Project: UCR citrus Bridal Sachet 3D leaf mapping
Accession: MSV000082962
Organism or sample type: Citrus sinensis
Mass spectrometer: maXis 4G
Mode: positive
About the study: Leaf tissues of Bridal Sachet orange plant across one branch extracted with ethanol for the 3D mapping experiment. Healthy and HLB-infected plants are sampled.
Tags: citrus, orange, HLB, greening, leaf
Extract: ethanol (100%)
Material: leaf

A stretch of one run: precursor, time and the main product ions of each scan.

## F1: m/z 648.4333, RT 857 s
<mz_array>163.005 177.121 178.128 184.885 193.122 233.193 235.197 265.066 346.800 449.282 509.438 581.367 582.358 648.439</mz_array>
<intensity_array>149 141 166 132 128 350 154 137 137 141 141 986 273 999</intensity_array>

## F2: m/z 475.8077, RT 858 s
<mz_array>89.052 133.083 144.077 177.113 188.104 232.125 277.221 411.229 411.731 451.239 459.286 464.826 467.288 473.332</mz_array>
<intensity_array>300 699 383 451 285 458 315 315 699 293 999 406 315 518</intensity_array>

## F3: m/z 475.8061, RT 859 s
<mz_array>89.056 121.061 133.086 144.084 177.085 177.109 200.955 233.193 277.213 409.249 411.225 459.283 467.298 475.803</mz_array>
<intensity_array>479 839 985 305 312 430 312 381 430 777 326 999 340 618</intensity_array>

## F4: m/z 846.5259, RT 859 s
<mz_array>133.083 311.296 312.299 523.280 567.303 581.372 713.447 714.463 773.438 842.573 842.677 843.673 844.667 846.528</mz_array>
<intensity_array>46 452 117 35 35 38 128 56 33 164 230 131 32 999</intensity_array>

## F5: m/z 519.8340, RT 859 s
<mz_array>133.084 177.107 232.131 233.189 277.216 287.695 452.778 453.285 455.243 455.760 456.268 508.841 511.324 517.360</mz_array>
<intensity_array>999 631 860 696 557 442 450 508 475 532 581 729 639 843</intensity_array>

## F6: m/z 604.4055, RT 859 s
<mz_array>87.039 113.134 150.068 177.117 221.139 233.193 277.221 285.009 345.739 405.258 537.339 596.894 601.352 604.403</mz_array>
<intensity_array>143 119 116 212 185 370 325 215 125 119 558 128 143 999</intensity_array>

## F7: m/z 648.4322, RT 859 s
<mz_array>87.037 121.062 133.087 177.112 177.129 209.116 218.924 233.183 277.221 581.363 582.363 583.405 645.360 648.429</mz_array>
<intensity_array>113 268 142 129 123 117 132 139 306 684 227 126 170 999</intensity_array>

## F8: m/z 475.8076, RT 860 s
<mz_array>89.055 133.084 158.965 177.110 209.120 233.194 261.123 277.216 408.753 411.225 459.287 464.822 467.294 473.346</mz_array>
<intensity_array>375 601 484 515 359 375 367 687 921 460 999 648 492 437</intensity_array>

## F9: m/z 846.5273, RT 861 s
<mz_array>225.044 287.152 311.297 312.296 375.202 419.226 713.451 714.440 757.478 842.570 842.680 843.568 843.673 846.530</mz_array>
<intensity_array>45 67 160 48 42 38 132 60 40 109 83 43 69 999</intensity_array>

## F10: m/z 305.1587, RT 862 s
<mz_array>197.982 203.103 208.172 235.938 245.008 249.043 303.134 305.157</mz_array>
<intensity_array>22 29 23 13 24 21 121 999</intensity_array>

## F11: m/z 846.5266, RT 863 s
<mz_array>223.060 285.009 299.062 311.294 355.068 371.105 372.096 373.093 445.119 713.442 714.455 842.575 842.682 846.525</mz_array>
<intensity_array>86 58 94 98 139 151 70 57 183 140 73 144 68 999</intensity_array>

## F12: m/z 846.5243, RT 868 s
<mz_array>89.056 283.030 285.010 299.063 311.296 331.172 355.069 371.105 445.120 503.106 713.440 842.571 843.561 846.526</mz_array>
<intensity_array>65 38 50 95 38 43 63 121 39 44 112 133 56 999</intensity_array>

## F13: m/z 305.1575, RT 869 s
<mz_array>116.990 129.992 200.853 201.053 212.238 238.915 247.098 285.306 303.138 303.203 303.306 305.156</mz_array>
<intensity_array>25 18 25 18 22 25 22 37 89 22 33 999</intensity_array>

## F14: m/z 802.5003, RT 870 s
<mz_array>199.095 233.191 234.193 246.104 287.149 311.299 347.168 463.249 567.303 669.429 781.516 798.549 799.531 802.500</mz_array>
<intensity_array>43 20 25 18 30 37 25 34 17 36 20 116 33 999</intensity_array>

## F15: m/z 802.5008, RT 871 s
<mz_array>133.082 147.079 199.091 243.120 271.153 287.146 311.295 331.172 375.197 463.266 669.411 798.551 799.544 802.503</mz_array>
<intensity_array>21 25 41 23 33 31 22 31 26 23 30 65 29 999</intensity_array>

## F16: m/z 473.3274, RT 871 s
<mz_array>133.082 177.110 188.104 226.949 233.187 253.142 277.217 283.178 359.206 408.747 411.730 459.277 464.816 467.289</mz_array>
<intensity_array>999 605 376 212 333 251 536 255 246 229 402 528 389 246</intensity_array>

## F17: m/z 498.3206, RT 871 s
<mz_array>89.055 166.090 226.948 232.121 431.265 433.239 433.739 478.797 487.340 489.806 494.328 495.246 495.322 496.323</mz_array>
<intensity_array>76 57 159 52 81 53 42 47 45 49 46 70 999 262</intensity_array>

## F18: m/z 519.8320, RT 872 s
<mz_array>89.055 133.083 188.105 221.139 232.130 277.215 452.777 503.308 509.345 511.820 516.351 517.284 517.355 519.826</mz_array>
<intensity_array>999 819 364 522 384 543 548 512 410 466 302 487 389 420</intensity_array>

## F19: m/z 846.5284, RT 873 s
<mz_array>226.952 271.151 331.177 595.331 612.329 713.439 713.473 714.449 842.570 842.614 843.534 843.587 844.582 846.527</mz_array>
<intensity_array>36 35 45 43 45 67 51 42 105 67 49 43 36 999</intensity_array>

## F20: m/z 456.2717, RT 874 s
<mz_array>89.055 133.086 166.091 221.139 232.131 233.188 287.140 326.715 389.216 445.281 445.789 451.226 453.798 456.273</mz_array>
<intensity_array>134 81 134 71 104 49 51 45 195 112 55 45 142 999</intensity_array>

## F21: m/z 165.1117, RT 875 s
<mz_array>107.055 120.078 124.084 148.084 149.079 163.126 165.110</mz_array>
<intensity_array>216 51 176 382 52 43 999</intensity_array>

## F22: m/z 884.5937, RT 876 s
<mz_array>89.055 121.061 133.085 135.080 147.079 175.097 177.117 221.140 226.950 233.190 277.217 867.565 868.566 884.595</mz_array>
<intensity_array>82 47 67 33 39 32 34 30 96 108 89 45 58 999</intensity_array>

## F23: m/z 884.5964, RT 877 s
<mz_array>87.041 89.057 121.061 133.089 147.078 158.963 175.093 177.110 226.950 233.190 277.224 278.222 867.571 884.595</mz_array>
<intensity_array>104 101 100 111 85 50 107 142 191 362 91 61 168 999</intensity_array>

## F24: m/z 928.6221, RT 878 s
<mz_array>89.057 90.971 133.082 175.096 199.090 226.953 233.185 234.193 247.212 254.150 277.217 318.955 911.583 928.621</mz_array>
<intensity_array>176 71 165 105 71 196 109 103 76 71 194 91 114 999</intensity_array>

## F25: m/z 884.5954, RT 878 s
<mz_array>133.084 149.093 156.012 158.960 163.072 226.949 233.189 277.217 277.918 331.174 420.892 435.213 867.581 884.595</mz_array>
<intensity_array>153 54 42 52 49 90 198 107 39 67 41 41 108 999</intensity_array>

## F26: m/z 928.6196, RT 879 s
<mz_array>89.059 91.046 115.051 147.080 150.065 162.994 226.955 233.199 234.187 265.070 322.917 498.905 911.622 928.624</mz_array>
<intensity_array>69 97 97 230 75 89 105 97 113 69 83 75 125 999</intensity_array>

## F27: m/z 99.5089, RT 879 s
<mz_array>87.999 96.006 97.006 97.052 98.002</mz_array>
<intensity_array>184 101 999 77 89</intensity_array>

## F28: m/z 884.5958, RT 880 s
<mz_array>87.024 87.040 89.056 133.081 161.093 177.110 219.122 233.196 277.220 824.566 867.585 868.575 868.642 884.599</mz_array>
<intensity_array>68 212 284 83 65 175 65 124 85 76 116 133 92 999</intensity_array>

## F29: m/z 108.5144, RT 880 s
<mz_array>85.002 86.993 87.999 89.944 97.003 98.010 106.010 107.006</mz_array>
<intensity_array>210 158 276 151 421 999 197 138</intensity_array>

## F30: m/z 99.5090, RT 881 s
<mz_array>78.993 88.001 88.999 92.945 92.995 96.003 97.006 97.117 98.005</mz_array>
<intensity_array>44 368 98 26 26 29 999 27 195</intensity_array>

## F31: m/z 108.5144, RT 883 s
<mz_array>77.995 84.988 86.002 87.001 96.006 97.009 98.009</mz_array>
<intensity_array>57 91 163 465 999 214 257</intensity_array>

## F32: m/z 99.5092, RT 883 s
<mz_array>75.922 78.997 87.001 88.002 88.997 90.944 96.004 97.006 98.002</mz_array>
<intensity_array>62 127 547 592 95 86 535 999 382</intensity_array>

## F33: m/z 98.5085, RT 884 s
<mz_array>77.991 86.004 87.000 87.067 87.998 90.947 95.006 95.942 96.006 96.071 97.006</mz_array>
<intensity_array>25 33 999 30 28 37 25 15 679 22 331</intensity_array>

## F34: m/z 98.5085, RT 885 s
<mz_array>77.997 85.008 86.003 87.000 87.069 87.999 88.019 90.945 95.007 96.005 97.007</mz_array>
<intensity_array>64 29 29 944 27 18 25 14 28 999 167</intensity_array>

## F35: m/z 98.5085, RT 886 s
<mz_array>77.995 82.993 87.000 90.945 96.005 97.006</mz_array>
<intensity_array>27 25 999 35 554 26</intensity_array>

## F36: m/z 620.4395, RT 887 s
<mz_array>177.112 251.083 338.773 356.056 418.682 424.794 427.779 516.123 518.251 525.111 539.629 545.744 603.402 620.441</mz_array>
<intensity_array>140 135 131 119 127 127 127 174 140 157 135 123 148 999</intensity_array>

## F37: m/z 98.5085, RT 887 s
<mz_array>77.997 87.001 88.002 96.005 96.943 97.007</mz_array>
<intensity_array>67 999 77 699 26 36</intensity_array>

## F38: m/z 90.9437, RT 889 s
<mz_array>76.012 79.014 87.001 88.000 88.019 89.021</mz_array>
<intensity_array>147 500 999 698 154 192</intensity_array>

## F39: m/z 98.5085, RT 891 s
<mz_array>77.993 85.002 86.001 87.000 88.948 90.944 96.006 97.007</mz_array>
<intensity_array>61 21 26 999 14 31 629 63</intensity_array>

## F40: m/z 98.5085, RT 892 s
<mz_array>77.995 87.000 87.090 88.944 89.935 90.944 95.008 96.005 97.007</mz_array>
<intensity_array>84 999 18 18 31 45 15 658 77</intensity_array>

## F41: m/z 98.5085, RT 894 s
<mz_array>77.992 86.003 87.000 87.112 88.004 88.949 89.936 90.947 95.013 96.006 96.066 97.004</mz_array>
<intensity_array>62 31 999 25 31 11 16 55 14 869 12 38</intensity_array>

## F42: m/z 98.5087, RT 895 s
<mz_array>77.995 86.002 87.000 87.029 88.947 90.947 95.010 96.006 96.117 97.007</mz_array>
<intensity_array>77 12 981 16 10 24 57 999 22 34</intensity_array>

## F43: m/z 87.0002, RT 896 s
<mz_array>77.988 86.999</mz_array>
<intensity_array>153 999</intensity_array>

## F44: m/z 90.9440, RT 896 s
<mz_array>87.001 88.000 88.019 90.942</mz_array>
<intensity_array>999 839 278 179</intensity_array>

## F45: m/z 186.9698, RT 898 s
<mz_array>106.943 116.946 128.949 131.968 136.950 137.957 149.949 159.967 162.970 163.938 178.991 181.949 181.981 182.947</mz_array>
<intensity_array>121 151 129 138 177 155 116 629 129 400 185 999 215 177</intensity_array>

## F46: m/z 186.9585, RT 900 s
<mz_array>117.947 118.938 128.934 135.942 141.958 142.964 143.933 143.960 146.959 153.953 159.974 161.969 163.941 181.950</mz_array>
<intensity_array>105 128 163 201 150 175 105 137 128 274 230 118 227 999</intensity_array>
